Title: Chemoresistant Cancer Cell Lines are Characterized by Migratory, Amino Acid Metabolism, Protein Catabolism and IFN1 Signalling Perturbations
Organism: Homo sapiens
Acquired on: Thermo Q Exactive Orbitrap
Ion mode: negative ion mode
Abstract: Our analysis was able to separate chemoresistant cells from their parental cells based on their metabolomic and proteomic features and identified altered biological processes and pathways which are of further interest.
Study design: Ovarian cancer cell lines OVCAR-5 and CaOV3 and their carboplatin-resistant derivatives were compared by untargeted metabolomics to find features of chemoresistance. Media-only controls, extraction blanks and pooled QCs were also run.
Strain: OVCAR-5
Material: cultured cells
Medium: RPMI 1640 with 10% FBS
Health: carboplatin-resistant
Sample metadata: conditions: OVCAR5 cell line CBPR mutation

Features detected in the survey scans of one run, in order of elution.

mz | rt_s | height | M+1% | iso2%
522.847 | 971 | 1.0e6 | - | -
500.816 | 971 | 9.9e5 | - | -
333.059 | 971 | 9.7e5 | - | -
377.366 | 971 | 8.2e5 | - | -
467.843 | 971 | 8.1e5 | - | -
597.808 | 971 | 7.7e5 | - | -
450.840 | 971 | 7.2e5 | - | -
626.791 | 971 | 6.1e5 | - | -
344.875 | 971 | 6.1e5 | - | -
776.717 | 971 | 5.6e5 | - | -
392.855 | 971 | 5.4e5 | - | -
690.757 | 971 | 3.5e5 | - | -
160.948 | 971 | 3.5e5 | - | -
406.848 | 972 | 2.4e6 | - | -
366.856 | 972 | 2.3e6 | - | -
394.853 | 972 | 1.9e6 | - | -
405.843 | 972 | 1.7e6 | - | -
220.918 | 972 | 1.5e6 | - | -
502.838 | 972 | 1.4e6 | - | -
290.897 | 972 | 1.3e6 | - | -
385.868 | 972 | 1.2e6 | - | -
641.775 | 972 | 1.2e6 | - | -
556.803 | 972 | 1.1e6 | - | -
340.877 | 972 | 9.8e5 | - | -
425.853 | 972 | 8.1e5 | - | -
480.855 | 972 | 7.5e5 | - | -
706.731 | 972 | 7.3e5 | - | -
608.796 | 972 | 6.9e5 | - | -
659.762 | 972 | 6.8e5 | - | -
1024.622 | 972 | 6.7e5 | - | -
509.835 | 972 | 5.4e5 | - | -
619.794 | 972 | 5.4e5 | - | -
402.832 | 972 | 4.0e5 | - | -
160.849 | 972 | 3.8e5 | - | -
164.957 | 972 | 2.3e5 | - | -
354.883 | 973 | 2.4e6 | - | -
286.889 | 973 | 1.7e6 | - | -
216.928 | 973 | 1.6e6 | - | -
238.910 | 973 | 1.6e6 | - | -
312.893 | 973 | 1.6e6 | - | -
341.871 | 973 | 1.3e6 | - | -
600.766 | 973 | 1.3e6 | - | -
383.862 | 973 | 1.2e6 | - | -
491.847 | 973 | 1.1e6 | - | -
388.838 | 973 | 8.7e5 | - | -
494.802 | 973 | 8.2e5 | - | -
533.838 | 973 | 7.4e5 | - | -
381.841 | 973 | 6.5e5 | - | -
454.831 | 973 | 6.3e5 | - | -
606.782 | 973 | 6.2e5 | - | -
322.867 | 973 | 5.7e5 | - | -
573.808 | 973 | 5.0e5 | - | -
512.812 | 973 | 5.0e5 | - | -
270.901 | 973 | 3.9e5 | - | -
419.357 | 973 | 3.9e5 | - | -
400.813 | 973 | 3.2e5 | - | -
615.801 | 973 | 3.1e5 | - | -
414.862 | 974 | 2.6e6 | - | -
300.884 | 974 | 2.6e6 | - | -
476.836 | 974 | 2.5e6 | - | -
202.934 | 974 | 2.4e6 | - | -
319.876 | 974 | 2.0e6 | - | -
198.936 | 974 | 1.7e6 | - | -
220.900 | 974 | 1.2e6 | - | -
438.865 | 974 | 1.1e6 | - | -
531.816 | 974 | 7.8e5 | - | -
694.756 | 974 | 7.7e5 | - | -
498.846 | 974 | 7.3e5 | - | -
437.847 | 974 | 7.2e5 | - | -
372.856 | 974 | 6.9e5 | - | -
343.894 | 974 | 5.8e5 | - | -
628.811 | 974 | 5.4e5 | - | -
337.864 | 974 | 4.6e5 | - | -
424.814 | 974 | 4.3e5 | - | -
95.980 | 974 | 2.8e5 | - | -
238.929 | 975 | 8.0e5 | - | -
604.780 | 975 | 7.5e5 | - | -
331.883 | 975 | 5.0e5 | - | -
518.805 | 975 | 4.5e5 | - | -
182.923 | 975 | 2.6e5 | - | -
575.831 | 976 | 6.4e5 | - | -
694.808 | 976 | 4.2e5 | - | -
551.826 | 976 | 2.7e5 | - | -
206.988 | 976 | 9.2e5 | - | -
578.784 | 976 | 5.8e5 | - | -
412.841 | 976 | 4.5e5 | - | -
397.362 | 976 | 3.8e5 | - | -
671.757 | 976 | 3.8e5 | - | -
166.996 | 977 | 1.1e6 | - | -
204.837 | 977 | 2.8e5 | - | -
228.908 | 979 | 6.0e5 | - | -
228.887 | 979 | 5.6e5 | - | -
188.906 | 979 | 5.1e5 | - | -
378.923 | 979 | 3.1e5 | - | -
274.926 | 979 | 3.0e5 | - | -
259.022 | 979 | 3.0e5 | - | -
221.811 | 980 | 3.4e5 | - | -
465.823 | 980 | 2.5e5 | - | -
91.638 | 980 | 2.3e5 | - | -
101.024 | 981 | 6.6e5 | - | -
